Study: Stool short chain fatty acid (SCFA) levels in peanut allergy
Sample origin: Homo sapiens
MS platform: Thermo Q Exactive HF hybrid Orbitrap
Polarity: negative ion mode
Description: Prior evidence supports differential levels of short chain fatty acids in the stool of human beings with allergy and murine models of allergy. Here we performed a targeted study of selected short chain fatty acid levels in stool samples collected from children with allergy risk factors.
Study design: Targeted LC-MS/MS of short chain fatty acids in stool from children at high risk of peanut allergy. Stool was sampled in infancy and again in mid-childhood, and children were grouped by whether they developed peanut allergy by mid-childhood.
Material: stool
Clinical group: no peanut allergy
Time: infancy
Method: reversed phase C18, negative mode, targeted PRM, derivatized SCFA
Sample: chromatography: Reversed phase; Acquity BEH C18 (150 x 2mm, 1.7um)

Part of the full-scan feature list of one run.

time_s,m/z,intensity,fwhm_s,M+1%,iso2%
556,317.0067,2.8e4,32,-,-
556,413.0255,2.3e4,6,-,-
556,176.8165,2.4e4,13,-,-
556,269.0018,1.7e4,3,-,-
557,193.0087,2.2e4,12,-,-
557,421.8837,2.0e4,11,-,-
557,237.0153,1.6e4,11,-,-
557,439.8886,1.5e4,12,-,-
557,406.2683,3.1e4,2,-,-
557,230.9884,1.8e4,2,-,-
557,171.8309,2.6e4,1,-,-
557,288.9915,1.5e4,1,-,-
557,162.0187,1.3e4,12,-,-
557,155.8732,1.1e4,10,-,-
557,333.9381,1.1e4,2,-,-
557,228.9026,1.1e4,9,-,-
557,196.9464,8.8e3,11,-,-
557,319.0224,2.0e4,13,-,-
557,261.0164,1.2e4,11,-,-
557,327.9739,1.2e4,11,-,-
557,325.8623,1.2e4,10,-,-
558,237.1009,2.0e4,3,-,-
558,282.1095,1.7e4,3,-,-
558,285.0367,1.4e4,11,-,-
558,344.9791,1.3e4,3,-,-
558,237.9245,1.1e4,10,-,-
558,224.9789,9.9e3,8,-,-
558,160.8918,9.9e3,11,-,-
558,295.0210,9.2e3,5,-,-
558,312.9917,8.2e3,2,-,-
558,234.1579,8.0e3,10,-,-
558,153.9323,1.3e4,11,-,-
558,233.9466,1.1e4,6,-,-
558,251.0510,1.1e4,9,-,-
558,208.0723,1.0e4,8,-,-
558,236.7586,1.0e4,3,-,-
558,312.9729,9.6e3,3,-,-
558,292.0108,7.5e3,3,-,-
558,302.8990,7.8e3,3,-,-
558,362.9410,7.5e3,3,-,-
558,265.8509,2.8e4,12,-,-
558,289.0317,2.1e4,12,-,-
558,334.9924,1.3e4,3,-,-
558,219.0082,9.6e3,7,-,-
558,261.0000,6.7e3,2,-,-
559,160.9346,1.7e4,12,-,-
559,165.8935,1.4e4,11,-,-
559,345.0178,1.2e4,2,-,-
559,219.8450,9.2e3,1,-,-
559,261.8923,9.1e3,2,-,-
559,278.9903,8.9e3,2,-,-
559,197.0754,7.5e3,5,-,-
559,265.9106,1.6e4,11,-,-
559,283.9469,6.5e3,2,-,-
559,164.9960,6.3e3,2,-,-
559,267.8480,2.1e4,11,-,-
559,329.8385,1.3e4,11,-,-
559,350.8584,9.5e3,10,-,-
559,207.0045,9.3e3,4,-,-
559,359.9983,8.4e3,4,-,-
559,226.1102,8.0e3,6,-,-
559,362.8757,1.1e4,10,-,-
559,166.9260,9.4e3,3,-,-
559,248.0041,7.7e3,4,-,-
560,154.9227,1.6e4,11,-,-
560,170.8324,1.5e4,10,-,-
560,232.9444,7.6e3,4,-,-
560,279.0261,7.6e3,2,-,-
560,242.0136,7.3e3,8,-,-
560,207.1022,1.9e4,7,-,-
560,220.9125,1.2e4,11,-,-
560,279.9546,1.2e4,11,-,-
560,287.0122,9.0e3,5,-,-
560,236.9789,8.9e3,4,-,-
560,375.8780,8.4e3,8,-,-
560,251.0311,7.6e3,3,-,-
560,269.0219,6.8e3,2,-,-
561,217.9278,3.2e4,3,-,-
561,326.1878,2.3e4,12,-,-
561,433.8715,7.5e3,2,-,-
561,294.0101,6.9e3,2,-,-
561,241.8822,1.7e4,12,-,-
561,286.9761,9.6e3,5,-,-
561,168.8354,9.2e3,10,-,-
561,356.0234,8.4e3,7,-,-
561,329.0068,8.2e3,2,-,-
561,333.9382,7.6e3,2,-,-
561,262.9117,2.5e4,13,-,-
561,200.9975,1.8e4,12,-,-
561,301.0316,8.0e3,8,-,-
561,174.9255,7.1e3,2,-,-
561,219.8622,6.8e3,3,-,-
561,162.8382,6.7e3,3,-,-
561,402.1864,6.7e3,1,-,-
561,307.8906,6.2e3,2,-,-
562,376.9855,1.2e4,11,-,-
562,321.1569,9.2e3,2,-,-
562,164.9960,7.3e3,4,-,-
562,173.8284,2.0e4,9,-,-
562,199.8044,1.6e4,11,-,-
562,259.8161,1.3e4,10,-,-
562,197.8074,2.7e4,12,-,-
562,212.9104,7.8e3,7,-,-
562,207.8776,6.5e3,3,-,-
562,235.8617,2.1e4,8,-,-
562,182.8993,1.7e4,12,-,-
562,286.9082,1.4e4,11,-,-
562,190.8877,1.3e4,11,-,-
562,174.9974,1.2e4,8,-,-
562,332.0769,9.9e3,2,-,-
562,174.9143,9.0e3,7,-,-
562,176.9513,7.4e3,6,-,-
562,216.9368,7.2e3,3,-,-
562,159.9810,6.4e3,2,-,-
563,399.0671,1.8e4,3,-,-
563,449.0157,1.0e4,1,-,-
563,249.0189,6.8e3,2,-,-
563,154.9952,6.7e3,5,-,-
563,445.0728,1.1e4,2,-,-
563,265.8899,9.5e3,10,-,-
563,302.9912,8.9e3,6,-,-
564,306.9822,1.4e4,11,-,-
564,178.0502,1.2e4,11,-,-
564,245.0044,9.7e3,8,-,-
564,459.0476,8.3e3,3,-,-
564,306.9985,7.5e3,2,-,-
564,207.0045,6.9e3,2,-,-
564,411.0461,6.8e3,2,-,-
564,465.0181,6.4e3,3,-,-
564,196.9213,1.5e4,12,-,-
564,241.8919,1.1e4,11,-,-
564,261.0000,7.5e3,6,-,-
564,333.8982,6.8e3,2,-,-
564,187.8729,6.7e3,4,-,-
564,185.0271,6.7e3,2,-,-
564,396.9942,6.4e3,4,-,-
564,235.9897,2.1e4,3,-,-
564,219.8450,6.6e3,2,-,-
564,267.0261,9.8e3,11,-,-
564,345.0179,9.0e3,6,-,-
564,295.0211,8.1e3,2,-,-
565,431.1321,7.7e3,3,-,-
565,216.0128,7.0e3,2,-,-
565,193.9261,8.0e3,6,-,-
565,490.0967,2.9e4,3,-,-
565,168.9909,9.4e3,5,-,-
565,174.9142,8.5e3,2,-,-
565,327.0051,6.9e3,2,-,-
565,310.0015,6.4e3,2,-,-
566,297.1529,3.1e4,27,-,-
566,469.2808,2.2e4,2,-,-
566,253.9550,1.8e4,11,-,-
566,301.9183,1.5e4,12,-,-
566,345.0379,1.1e4,10,-,-
566,257.0017,8.3e3,3,-,-
566,377.0243,7.6e3,3,-,-
566,347.0132,7.3e3,2,-,-
566,349.9375,2.1e4,12,-,-
566,294.9983,1.3e4,10,-,-
566,356.8307,1.1e4,10,-,-
566,248.0797,9.6e3,6,-,-
566,180.8989,9.1e3,4,-,-
566,297.0003,6.1e3,2,-,-
566,195.8102,2.4e4,13,-,-
566,465.0746,1.2e4,2,-,-
566,377.0443,1.1e4,6,-,-
566,335.0536,1.0e4,11,-,-
566,311.8335,9.2e3,9,-,-
567,199.9207,2.2e4,14,-,-
567,328.9038,2.1e4,12,-,-
567,408.9922,1.1e4,7,-,-
567,236.7586,1.0e4,6,-,-
567,359.9983,1.0e4,5,-,-
567,306.9984,8.1e3,2,-,-
567,235.9908,2.0e4,3,-,-
567,327.9919,1.1e4,7,-,-
567,313.1646,8.7e3,9,-,-
567,332.9980,1.7e4,9,-,-
567,313.0318,1.3e4,11,-,-
567,353.0441,1.1e4,10,-,-
567,193.9316,9.1e3,10,-,-
567,419.0164,7.6e3,3,-,-
567,218.9883,2.0e4,12,-,-
567,247.9235,1.0e4,7,-,-
567,417.0172,8.7e3,5,-,-
568,367.0197,1.9e4,2,-,-
568,463.0224,1.7e4,12,-,-
568,383.0514,1.3e4,3,-,-
568,423.0079,1.7e4,5,-,-
569,248.9990,2.8e4,5,-,-
569,363.0087,2.4e4,2,-,-
569,445.0317,2.4e4,7,-,-
569,452.9234,2.8e4,5,-,-
569,385.1222,2.4e4,4,-,-
569,354.9836,2.2e4,52,-,-
570,449.1347,3.0e4,4,-,-
570,196.1165,3.0e4,4,-,-
570,305.0048,2.8e4,3,-,-
570,403.0213,2.8e4,6,-,-
570,277.0143,2.7e4,4,-,-
